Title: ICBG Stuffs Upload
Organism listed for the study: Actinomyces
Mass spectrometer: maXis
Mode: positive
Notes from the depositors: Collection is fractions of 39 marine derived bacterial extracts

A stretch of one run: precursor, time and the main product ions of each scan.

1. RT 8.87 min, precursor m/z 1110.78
{"peaks": [[147.99, 251], [172.29, 240], [188.51, 315], [205.93, 298], [225.91, 327], [226.95, 999], [227.95, 240], [257.06, 275], [257.14, 222], [262.67, 222], [280.13, 298], [296.99, 222], [362.92, 380], [363.94, 269], [371.15, 240], [374.25, 304], [397.22, 240], [420.54, 269], [426.60, 269], [430.91, 543], [431.91, 222], [432.93, 350], [452.92, 245], [498.90, 543], [500.52, 228], [500.90, 228], [566.90, 345], [568.83, 251], [570.89, 240], [634.87, 275], [635.87, 234], [732.93, 409], [753.14, 240], [775.66, 321], [835.71, 228], [851.24, 292]]}

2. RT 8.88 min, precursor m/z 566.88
{"peaks": [[58.48, 116], [67.90, 108], [90.99, 242], [107.96, 80], [132.07, 78], [139.08, 88], [152.07, 88], [156.99, 104], [158.03, 114], [158.96, 999], [160.97, 88], [162.95, 92], [163.94, 82], [178.99, 84], [195.11, 90], [195.18, 82], [203.10, 94], [216.92, 98], [217.12, 78], [221.96, 100], [226.95, 645], [227.95, 130], [230.93, 100], [232.95, 82], [235.14, 80], [255.58, 84], [281.13, 82], [284.90, 86], [290.14, 88], [330.20, 94], [343.14, 96], [431.01, 84], [491.79, 82], [564.35, 84], [564.39, 96], [565.29, 90]]}

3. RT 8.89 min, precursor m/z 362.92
{"peaks": [[149.03, 483], [158.96, 648], [226.96, 999], [249.11, 296], [345.20, 637], [361.22, 154], [363.26, 439]]}

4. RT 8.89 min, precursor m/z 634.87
{"peaks": [[46.43, 135], [59.77, 132], [81.31, 139], [103.48, 205], [145.50, 142], [156.40, 166], [158.96, 916], [159.42, 149], [160.38, 156], [210.94, 139], [216.93, 160], [226.95, 999], [227.01, 219], [228.96, 121], [234.03, 153], [249.92, 153], [270.81, 132], [276.27, 135], [305.10, 125], [311.29, 163], [312.29, 128], [329.25, 142], [367.89, 142], [489.31, 146], [523.84, 191], [546.79, 121], [560.37, 128], [567.38, 128], [569.30, 166], [570.32, 128], [579.42, 128], [632.41, 146], [632.44, 142], [633.14, 257], [633.17, 208], [635.13, 219]]}

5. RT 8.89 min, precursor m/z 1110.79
{"peaks": [[142.92, 301], [158.96, 558], [177.09, 264], [193.76, 316], [219.89, 257], [225.37, 272], [226.95, 999], [270.98, 287], [294.93, 367], [298.90, 323], [301.20, 353], [360.91, 264], [362.92, 595], [366.91, 323], [383.56, 279], [430.91, 999], [432.91, 287], [462.90, 272], [498.90, 338], [504.46, 309], [511.23, 294], [566.88, 367], [566.96, 323], [628.64, 309], [649.11, 287], [661.49, 397], [672.84, 301], [767.76, 411], [770.44, 323], [775.61, 294], [865.73, 264], [869.57, 301], [887.47, 389], [907.66, 287], [1108.88, 272], [1110.59, 272]]}

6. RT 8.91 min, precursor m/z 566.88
{"peaks": [[54.57, 164], [82.48, 213], [90.98, 426], [99.33, 155], [123.98, 155], [140.64, 173], [158.82, 160], [158.96, 697], [162.94, 240], [184.89, 213], [194.09, 173], [226.71, 133], [226.95, 999], [227.95, 146], [253.15, 191], [257.08, 133], [279.06, 138], [290.40, 155], [310.30, 160], [338.92, 209], [363.86, 195], [405.04, 151], [415.26, 151], [417.28, 146], [423.81, 133], [427.21, 235], [464.83, 195], [502.03, 186], [527.83, 249], [534.91, 169], [537.31, 200], [545.92, 204], [563.42, 209], [563.48, 138], [564.49, 200], [565.35, 271]]}

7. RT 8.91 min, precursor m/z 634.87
{"peaks": [[50.35, 197], [59.54, 182], [70.27, 197], [75.58, 205], [109.10, 170], [151.19, 174], [158.96, 999], [159.97, 146], [164.93, 150], [198.92, 182], [226.95, 829], [227.05, 217], [227.96, 395], [228.96, 154], [283.26, 194], [296.12, 182], [299.92, 158], [303.05, 150], [325.09, 162], [407.01, 154], [407.58, 154], [473.41, 154], [497.14, 182], [568.39, 213], [573.41, 146], [578.34, 150], [589.51, 170], [590.38, 205], [603.64, 194], [613.45, 170], [628.39, 186], [632.49, 245], [633.07, 166], [633.16, 505], [634.92, 194], [635.16, 355]]}

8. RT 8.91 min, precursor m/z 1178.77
{"peaks": [[137.42, 421], [146.99, 256], [158.97, 335], [184.92, 270], [200.32, 322], [203.11, 329], [217.91, 388], [226.95, 999], [227.96, 329], [259.18, 322], [276.21, 283], [298.93, 283], [336.94, 309], [346.70, 283], [351.50, 276], [358.03, 270], [362.92, 670], [363.92, 270], [413.20, 250], [430.93, 453], [557.50, 296], [565.19, 270], [566.91, 453], [577.27, 335], [598.39, 243], [634.95, 329], [711.10, 243], [735.59, 256], [770.87, 243], [902.71, 276], [908.68, 296], [913.81, 322], [916.17, 250], [939.70, 348], [985.72, 309], [1149.25, 250]]}

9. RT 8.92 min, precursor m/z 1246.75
{"peaks": [[78.96, 387], [136.72, 469], [158.97, 408], [169.53, 377], [174.79, 510], [175.95, 398], [216.93, 500], [226.92, 449], [226.95, 642], [242.93, 469], [316.88, 459], [322.17, 377], [337.36, 459], [411.16, 336], [430.76, 459], [430.91, 428], [443.88, 500], [447.93, 449], [487.40, 347], [498.90, 999], [505.37, 408], [532.60, 469], [543.41, 367], [566.86, 459], [566.90, 938], [580.39, 428], [602.20, 367], [625.45, 357], [634.87, 764], [702.89, 367], [770.84, 377], [885.90, 530], [895.83, 357], [940.17, 357], [1013.39, 500], [1197.76, 428]]}

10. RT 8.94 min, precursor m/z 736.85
{"peaks": [[90.98, 281], [123.74, 216], [132.99, 248], [158.97, 999], [175.96, 200], [184.95, 270], [199.10, 265], [226.95, 853], [240.92, 281], [242.93, 319], [279.09, 292], [303.87, 200], [309.15, 200], [312.87, 200], [346.88, 259], [352.83, 200], [352.87, 221], [362.92, 216], [450.28, 216], [503.39, 205], [519.86, 248], [571.05, 238], [622.36, 302], [631.44, 254], [660.75, 227], [677.57, 216], [677.61, 211], [699.48, 243], [713.41, 232], [719.45, 319], [731.51, 205], [734.49, 324], [736.48, 248], [736.51, 221], [736.64, 211], [737.05, 211]]}

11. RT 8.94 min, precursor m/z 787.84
{"peaks": [[45.35, 357], [100.09, 350], [125.18, 357], [132.98, 279], [158.97, 422], [165.98, 292], [184.06, 266], [200.97, 357], [226.95, 999], [242.95, 331], [279.08, 292], [293.17, 266], [295.72, 389], [323.13, 402], [330.87, 298], [348.90, 324], [349.19, 292], [366.92, 324], [379.92, 350], [388.85, 279], [471.36, 279], [475.13, 396], [531.28, 266], [538.25, 318], [649.32, 292], [681.63, 272], [728.70, 298], [749.92, 344], [769.52, 298], [784.67, 305], [784.85, 357], [785.19, 279], [786.04, 266], [787.51, 376], [787.55, 305], [788.20, 272]]}

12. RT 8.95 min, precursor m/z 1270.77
{"peaks": [[219.17, 385], [226.95, 913], [324.16, 314], [325.08, 293], [362.92, 350], [400.02, 342], [403.56, 357], [427.25, 285], [467.33, 364], [487.26, 314], [674.89, 314], [694.93, 385], [703.41, 714], [703.45, 400], [704.43, 378], [713.51, 314], [724.93, 321], [733.45, 357], [753.76, 293], [793.68, 300], [937.54, 357], [937.59, 357], [953.54, 307], [960.67, 300], [972.11, 364], [994.62, 999], [995.69, 293], [1026.60, 293], [1198.78, 392], [1199.73, 293], [1200.83, 300], [1213.84, 328], [1214.79, 300], [1215.76, 507], [1216.75, 442], [1216.79, 478]]}

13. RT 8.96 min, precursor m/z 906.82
{"peaks": [[73.84, 92], [82.71, 116], [90.98, 90], [111.67, 85], [125.32, 78], [158.97, 135], [177.01, 80], [188.12, 76], [189.60, 87], [198.96, 89], [226.18, 103], [226.95, 999], [226.98, 145], [228.02, 81], [228.98, 108], [257.72, 74], [283.27, 72], [315.52, 72], [362.92, 110], [370.20, 80], [404.21, 85], [430.92, 327], [438.18, 76], [498.89, 163], [552.37, 90], [557.48, 87], [567.28, 89], [576.87, 90], [635.37, 89], [702.89, 74], [716.14, 81], [719.38, 83], [762.80, 78], [767.17, 76], [814.65, 80], [903.72, 87]]}

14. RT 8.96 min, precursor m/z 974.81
{"peaks": [[53.18, 138], [58.19, 149], [59.48, 174], [128.95, 145], [158.97, 677], [226.95, 999], [227.25, 149], [254.10, 149], [294.94, 223], [294.98, 149], [299.91, 152], [329.87, 142], [362.93, 496], [364.92, 280], [371.16, 152], [403.33, 138], [409.29, 138], [430.92, 730], [430.97, 145], [431.91, 138], [432.92, 195], [434.88, 145], [498.90, 142], [498.92, 184], [546.44, 156], [566.89, 213], [585.83, 142], [592.25, 166], [631.57, 149], [634.90, 159], [685.44, 142], [743.75, 166], [770.84, 166], [785.01, 198], [850.77, 142], [907.64, 156]]}

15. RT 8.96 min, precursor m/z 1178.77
{"peaks": [[71.18, 252], [95.52, 200], [129.01, 224], [158.96, 185], [163.42, 238], [173.07, 185], [221.65, 219], [226.95, 999], [260.17, 200], [261.98, 200], [277.13, 262], [281.72, 200], [330.29, 243], [336.94, 205], [362.93, 514], [385.20, 266], [430.92, 333], [431.95, 257], [456.93, 190], [506.85, 214], [516.88, 190], [541.44, 224], [566.88, 233], [595.51, 195], [615.35, 209], [617.31, 271], [634.92, 328], [692.88, 205], [730.55, 190], [776.77, 247], [817.80, 190], [880.12, 219], [897.47, 205], [923.44, 224], [948.48, 195], [950.27, 304]]}

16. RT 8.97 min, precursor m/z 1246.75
{"peaks": [[113.62, 146], [158.97, 348], [172.98, 157], [193.29, 225], [211.12, 221], [226.95, 999], [228.96, 142], [242.92, 138], [285.00, 210], [294.94, 254], [337.15, 138], [362.93, 517], [363.93, 165], [379.92, 180], [381.30, 176], [403.27, 161], [430.92, 240], [441.20, 150], [498.89, 135], [500.13, 210], [573.14, 187], [594.76, 142], [634.87, 202], [678.73, 157], [703.89, 142], [751.41, 150], [770.80, 150], [774.52, 165], [805.34, 232], [849.69, 172], [874.76, 161], [891.21, 157], [919.60, 138], [932.71, 138], [1012.61, 150], [1104.76, 161]]}

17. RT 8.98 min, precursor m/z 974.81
{"peaks": [[107.92, 195], [111.94, 152], [123.12, 128], [146.33, 119], [158.82, 122], [158.96, 305], [164.98, 119], [179.22, 137], [223.99, 119], [226.64, 155], [226.95, 999], [227.00, 143], [242.92, 131], [283.26, 158], [294.99, 146], [334.85, 168], [362.93, 539], [363.93, 143], [363.96, 201], [376.51, 174], [430.91, 646], [483.94, 137], [498.90, 235], [500.90, 168], [501.09, 122], [502.87, 134], [506.75, 137], [511.41, 134], [566.89, 168], [626.86, 125], [631.35, 125], [681.17, 122], [745.48, 174], [873.06, 146], [884.85, 158], [889.00, 140]]}

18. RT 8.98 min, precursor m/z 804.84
{"peaks": [[90.97, 269], [120.99, 275], [158.97, 282], [198.97, 250], [226.85, 365], [226.95, 999], [227.95, 275], [227.98, 295], [257.91, 333], [265.18, 269], [265.95, 288], [298.91, 314], [302.90, 275], [352.82, 263], [352.84, 282], [361.26, 320], [366.91, 288], [371.17, 352], [381.23, 333], [420.80, 275], [430.91, 333], [445.20, 314], [481.26, 256], [529.42, 269], [574.87, 391], [583.47, 275], [598.57, 288], [604.43, 327], [610.77, 275], [634.88, 275], [709.62, 288], [714.35, 346], [739.69, 301], [741.62, 275], [763.52, 282], [771.49, 288]]}

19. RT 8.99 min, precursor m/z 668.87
{"peaks": [[107.97, 301], [132.33, 253], [135.00, 289], [158.96, 427], [181.95, 235], [221.11, 229], [226.95, 999], [230.11, 295], [250.14, 349], [273.02, 289], [275.08, 283], [283.26, 644], [293.18, 247], [298.92, 229], [303.08, 295], [312.31, 283], [329.24, 337], [361.15, 271], [365.25, 253], [369.19, 235], [384.15, 313], [418.30, 343], [430.98, 331], [487.32, 229], [515.42, 277], [585.46, 277], [599.41, 331], [601.52, 331], [622.90, 271], [625.46, 229], [644.74, 313], [653.48, 235], [666.46, 361], [666.84, 241], [667.09, 331], [668.76, 265]]}

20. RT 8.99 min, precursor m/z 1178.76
{"peaks": [[90.98, 235], [97.80, 246], [158.97, 279], [194.75, 207], [205.46, 317], [226.95, 999], [237.14, 306], [258.05, 213], [259.17, 218], [260.18, 207], [273.07, 240], [276.46, 202], [287.13, 246], [301.11, 317], [362.92, 284], [367.03, 240], [420.88, 229], [429.69, 235], [430.91, 688], [498.91, 519], [515.48, 246], [566.90, 557], [566.96, 317], [568.84, 218], [575.09, 262], [637.46, 262], [641.46, 207], [702.85, 382], [703.88, 235], [776.77, 213], [811.54, 240], [848.11, 328], [966.24, 229], [1066.92, 311], [1136.78, 213], [1178.83, 311]]}

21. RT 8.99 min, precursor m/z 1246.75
{"peaks": [[144.01, 341], [158.97, 488], [159.04, 247], [215.65, 253], [216.92, 217], [217.77, 347], [226.95, 999], [229.17, 253], [239.10, 229], [294.94, 646], [362.93, 464], [373.97, 259], [430.91, 511], [465.21, 235], [498.90, 347], [529.42, 229], [547.88, 229], [556.88, 276], [566.86, 247], [624.75, 276], [635.89, 241], [662.12, 311], [705.48, 253], [705.69, 223], [739.47, 288], [743.80, 317], [774.31, 329], [872.78, 270], [876.75, 288], [901.68, 288], [939.70, 294], [995.75, 235], [1002.64, 382], [1105.39, 317], [1189.70, 229], [1199.76, 235]]}

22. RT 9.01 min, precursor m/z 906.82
{"peaks": [[46.65, 61], [85.30, 83], [129.16, 62], [143.18, 61], [158.97, 184], [164.58, 74], [192.35, 89], [222.77, 65], [226.95, 999], [227.96, 63], [260.08, 58], [273.10, 66], [294.94, 103], [311.28, 72], [323.05, 72], [362.93, 325], [363.93, 65], [364.93, 70], [371.15, 59], [380.60, 61], [406.88, 58], [430.91, 370], [437.17, 58], [439.24, 67], [456.84, 77], [498.35, 61], [498.90, 96], [566.88, 107], [583.45, 88], [611.77, 70], [633.50, 58], [728.84, 62], [816.60, 59], [894.60, 59], [906.64, 62], [906.74, 59]]}

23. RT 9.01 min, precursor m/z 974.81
{"peaks": [[60.75, 110], [137.67, 95], [138.48, 118], [143.10, 108], [158.97, 174], [176.02, 118], [226.95, 999], [226.98, 155], [227.04, 97], [227.96, 108], [230.93, 88], [235.77, 86], [236.28, 84], [294.94, 192], [295.94, 88], [299.17, 97], [362.93, 471], [364.94, 86], [371.16, 95], [421.31, 86], [430.92, 416], [432.92, 84], [434.87, 86], [470.35, 88], [498.91, 136], [503.14, 101], [514.95, 84], [566.87, 131], [615.21, 97], [619.55, 112], [647.40, 99], [695.64, 86], [771.91, 118], [796.82, 95], [829.17, 86], [939.61, 125]]}

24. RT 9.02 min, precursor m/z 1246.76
{"peaks": [[91.98, 269], [122.19, 281], [138.47, 275], [154.75, 256], [158.96, 481], [162.94, 312], [226.91, 269], [226.95, 999], [227.96, 256], [295.94, 244], [326.76, 300], [362.93, 256], [366.91, 300], [425.25, 343], [430.91, 393], [434.90, 275], [454.19, 250], [487.00, 287], [488.22, 331], [498.95, 225], [521.18, 231], [530.92, 287], [566.66, 312], [566.89, 350], [566.93, 312], [638.15, 244], [674.56, 237], [702.78, 293], [702.86, 237], [708.78, 256], [714.73, 275], [725.65, 250], [824.27, 262], [836.29, 231], [916.64, 293], [1001.60, 287]]}

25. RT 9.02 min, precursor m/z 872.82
{"peaks": [[82.34, 208], [103.40, 182], [123.05, 277], [158.97, 281], [183.12, 173], [219.38, 229], [226.95, 999], [264.93, 251], [321.16, 190], [363.91, 190], [390.34, 173], [430.91, 355], [434.88, 177], [492.14, 173], [492.80, 186], [503.30, 242], [566.91, 186], [643.74, 195], [657.46, 190], [658.52, 177], [661.53, 177], [662.44, 195], [669.57, 186], [684.19, 212], [685.46, 177], [749.51, 212], [753.63, 199], [765.60, 182], [781.49, 186], [802.54, 177], [807.63, 190], [813.43, 260], [831.42, 182], [837.57, 238], [870.91, 268], [872.60, 212]]}

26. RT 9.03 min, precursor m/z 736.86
{"peaks": [[78.62, 160], [84.24, 144], [90.98, 160], [116.08, 147], [147.17, 163], [158.96, 544], [159.59, 144], [184.90, 205], [194.55, 166], [222.50, 141], [226.95, 999], [226.98, 163], [294.96, 157], [298.61, 150], [317.18, 141], [329.24, 179], [334.29, 141], [362.93, 186], [387.29, 147], [399.17, 147], [401.25, 176], [425.15, 147], [430.91, 272], [456.83, 154], [467.32, 176], [472.44, 166], [499.91, 166], [530.99, 144], [535.34, 147], [603.58, 160], [653.19, 141], [686.46, 141], [691.45, 295], [711.96, 163], [720.73, 195], [736.48, 256]]}

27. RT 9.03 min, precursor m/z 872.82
{"peaks": [[122.06, 257], [146.96, 285], [158.97, 531], [160.42, 297], [172.85, 285], [189.05, 291], [207.10, 228], [217.13, 325], [226.95, 999], [227.00, 331], [227.96, 303], [231.05, 263], [243.95, 314], [271.02, 228], [294.95, 245], [336.86, 234], [343.21, 223], [356.30, 291], [362.93, 571], [395.11, 217], [430.92, 537], [465.22, 263], [485.31, 234], [495.82, 223], [498.87, 228], [498.90, 251], [524.87, 217], [559.85, 251], [600.41, 251], [702.89, 263], [760.63, 223], [809.57, 228], [837.52, 251], [865.67, 223], [871.18, 257], [872.70, 285]]}

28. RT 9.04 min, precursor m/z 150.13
{"peaks": [[77.28, 414], [133.08, 444], [134.10, 394], [134.12, 383], [135.11, 999]]}

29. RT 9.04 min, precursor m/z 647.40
{"peaks": [[75.59, 367], [123.04, 316], [153.01, 376], [158.96, 623], [180.06, 478], [184.89, 316], [226.95, 598], [227.95, 384], [243.05, 435], [257.14, 393], [287.99, 367], [293.20, 367], [293.57, 376], [303.15, 316], [312.88, 341], [313.19, 333], [320.87, 606], [329.25, 418], [361.27, 410], [368.21, 350], [372.18, 435], [377.14, 350], [447.88, 324], [489.23, 324], [536.71, 359], [607.40, 384], [612.76, 333], [612.91, 410], [626.99, 427], [631.04, 427], [642.73, 359], [644.41, 384], [644.51, 410], [645.36, 367], [645.61, 410], [647.40, 999]]}

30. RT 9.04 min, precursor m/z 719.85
{"peaks": [[107.96, 241], [118.98, 207], [158.97, 212], [195.09, 202], [214.11, 202], [226.95, 999], [230.92, 231], [235.13, 251], [243.94, 276], [245.94, 231], [252.88, 212], [261.08, 256], [278.14, 217], [330.89, 295], [362.93, 197], [365.22, 251], [378.92, 207], [388.85, 231], [397.22, 226], [400.91, 207], [410.73, 202], [436.01, 202], [447.24, 251], [448.84, 217], [488.07, 276], [515.10, 207], [517.32, 241], [533.36, 256], [579.41, 217], [623.38, 207], [624.79, 212], [673.37, 207], [685.00, 241], [716.89, 217], [717.57, 448], [719.77, 246]]}

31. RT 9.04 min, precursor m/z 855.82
{"peaks": [[76.80, 333], [158.96, 999], [193.09, 290], [194.56, 290], [209.09, 297], [226.95, 680], [242.93, 384], [243.92, 319], [243.97, 311], [287.09, 348], [311.00, 348], [311.26, 319], [312.87, 304], [320.89, 369], [329.24, 297], [356.08, 311], [361.19, 304], [362.54, 319], [402.85, 326], [448.33, 311], [450.97, 376], [472.85, 297], [499.01, 311], [512.21, 319], [568.94, 369], [574.37, 311], [601.18, 297], [655.13, 333], [700.19, 319], [736.01, 333], [793.77, 297], [810.64, 326], [812.36, 355], [838.70, 297], [853.72, 326], [856.21, 470]]}

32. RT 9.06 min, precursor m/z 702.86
{"peaks": [[45.52, 47], [55.99, 70], [63.92, 45], [68.32, 49], [69.50, 47], [90.98, 50], [158.96, 566], [159.98, 49], [160.24, 46], [175.95, 44], [208.94, 45], [226.95, 999], [227.05, 69], [227.95, 92], [294.94, 47], [298.06, 46], [341.19, 46], [352.88, 48], [362.92, 95], [364.91, 46], [398.89, 44], [430.90, 48], [434.88, 60], [440.15, 49], [468.81, 60], [472.77, 48], [505.32, 47], [600.56, 49], [600.92, 55], [642.60, 45], [646.46, 45], [669.45, 50], [670.45, 46], [670.96, 48], [699.64, 74], [700.69, 50]]}

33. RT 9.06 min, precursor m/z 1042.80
{"peaks": [[46.38, 148], [49.40, 140], [98.10, 124], [158.96, 407], [159.99, 143], [175.03, 119], [204.67, 100], [207.10, 140], [216.96, 116], [223.28, 130], [226.95, 999], [227.95, 124], [227.96, 108], [252.91, 103], [281.24, 106], [352.02, 164], [362.92, 391], [381.19, 132], [382.30, 106], [386.18, 135], [430.92, 563], [431.92, 132], [498.90, 172], [553.35, 108], [566.90, 204], [608.80, 106], [685.43, 106], [700.70, 106], [702.91, 140], [719.77, 114], [732.47, 111], [750.24, 122], [773.53, 143], [804.75, 119], [825.71, 124], [835.14, 122]]}

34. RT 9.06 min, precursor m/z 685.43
{"peaks": [[60.69, 196], [77.42, 169], [158.96, 261], [187.00, 215], [200.96, 196], [226.95, 300], [284.83, 158], [289.20, 165], [298.91, 173], [308.09, 173], [324.91, 173], [329.27, 238], [349.25, 184], [380.25, 211], [397.26, 207], [401.22, 181], [415.30, 150], [417.39, 158], [503.81, 211], [505.36, 181], [530.78, 177], [539.42, 207], [544.99, 169], [549.12, 161], [562.71, 177], [578.78, 192], [582.40, 177], [597.56, 173], [616.56, 158], [655.36, 223], [660.05, 165], [669.28, 192], [683.41, 154], [683.54, 215], [685.14, 196], [685.43, 999]]}

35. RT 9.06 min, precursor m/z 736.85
{"peaks": [[48.74, 169], [60.35, 154], [91.77, 140], [95.23, 108], [115.47, 125], [141.99, 160], [158.96, 274], [181.08, 125], [212.15, 128], [226.95, 999], [242.93, 154], [279.09, 122], [286.92, 131], [298.91, 119], [315.32, 114], [330.24, 108], [337.06, 108], [345.18, 108], [362.93, 210], [362.96, 154], [366.91, 125], [383.27, 172], [389.33, 131], [395.19, 134], [398.24, 122], [422.87, 111], [437.32, 111], [545.43, 137], [582.31, 125], [640.38, 117], [699.95, 160], [700.50, 111], [701.98, 131], [716.46, 149], [736.49, 195], [736.53, 207]]}

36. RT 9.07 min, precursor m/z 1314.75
{"peaks": [[63.80, 172], [81.50, 199], [90.72, 168], [110.59, 164], [158.96, 239], [190.74, 177], [213.02, 225], [226.96, 999], [270.96, 212], [294.94, 243], [297.43, 195], [301.10, 199], [333.17, 203], [362.92, 398], [362.95, 296], [363.93, 327], [430.91, 654], [431.92, 340], [498.89, 265], [555.00, 199], [564.07, 168], [634.87, 208], [635.92, 199], [702.88, 380], [770.83, 274], [770.85, 190], [770.87, 195], [775.24, 212], [826.83, 168], [840.81, 168], [863.59, 195], [878.84, 230], [995.64, 186], [1127.70, 221], [1136.66, 177], [1313.07, 199]]}

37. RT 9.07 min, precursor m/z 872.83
{"peaks": [[85.35, 110], [158.97, 655], [175.96, 102], [207.88, 158], [216.95, 123], [226.95, 999], [261.08, 120], [275.08, 104], [275.46, 118], [277.18, 131], [294.94, 110], [295.94, 110], [305.21, 104], [309.12, 118], [320.19, 104], [326.90, 112], [327.18, 120], [362.93, 203], [418.83, 110], [430.91, 272], [465.23, 120], [471.38, 125], [515.30, 150], [525.87, 104], [529.38, 104], [549.32, 112], [550.23, 110], [565.13, 107], [589.41, 112], [619.84, 112], [670.44, 152], [678.76, 112], [728.85, 110], [770.64, 107], [841.86, 123], [869.70, 110]]}

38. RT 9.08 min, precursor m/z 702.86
{"peaks": [[60.79, 44], [70.18, 45], [70.95, 54], [75.00, 47], [79.39, 46], [90.98, 50], [105.51, 40], [109.69, 49], [124.35, 44], [142.07, 51], [158.97, 339], [160.97, 46], [190.56, 49], [216.93, 53], [221.11, 46], [226.95, 999], [227.00, 46], [228.95, 61], [230.93, 42], [231.00, 51], [235.14, 51], [298.93, 45], [301.22, 43], [313.29, 50], [328.45, 48], [337.55, 48], [344.81, 42], [362.93, 143], [408.24, 63], [430.92, 63], [437.18, 41], [632.43, 47], [636.52, 49], [668.13, 42], [671.41, 48], [700.63, 51]]}

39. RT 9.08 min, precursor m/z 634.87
{"peaks": [[45.77, 131], [90.98, 88], [109.10, 98], [142.54, 80], [153.09, 107], [156.92, 82], [158.96, 561], [165.06, 113], [180.12, 125], [182.71, 88], [201.10, 96], [226.46, 82], [226.95, 999], [227.95, 160], [228.96, 102], [230.93, 84], [293.19, 100], [300.88, 90], [311.31, 90], [312.87, 90], [362.92, 98], [363.91, 86], [366.91, 107], [393.72, 94], [432.01, 98], [477.30, 78], [563.77, 94], [598.37, 84], [600.94, 80], [609.41, 117], [610.07, 88], [610.73, 82], [631.45, 96], [632.58, 84], [634.93, 84], [635.09, 88]]}

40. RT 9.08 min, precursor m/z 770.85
{"peaks": [[66.52, 83], [115.88, 110], [116.21, 88], [120.93, 74], [123.04, 79], [158.96, 539], [159.97, 158], [160.97, 72], [212.05, 86], [224.12, 75], [226.95, 999], [227.96, 140], [294.94, 75], [298.93, 133], [362.93, 228], [371.31, 83], [430.91, 153], [433.30, 101], [438.78, 104], [485.26, 86], [498.92, 79], [510.83, 77], [524.86, 72], [546.78, 92], [565.12, 83], [571.84, 88], [613.52, 74], [633.86, 115], [638.17, 79], [671.51, 77], [683.49, 79], [703.45, 84], [716.10, 102], [726.17, 92], [727.50, 90], [767.60, 86]]}
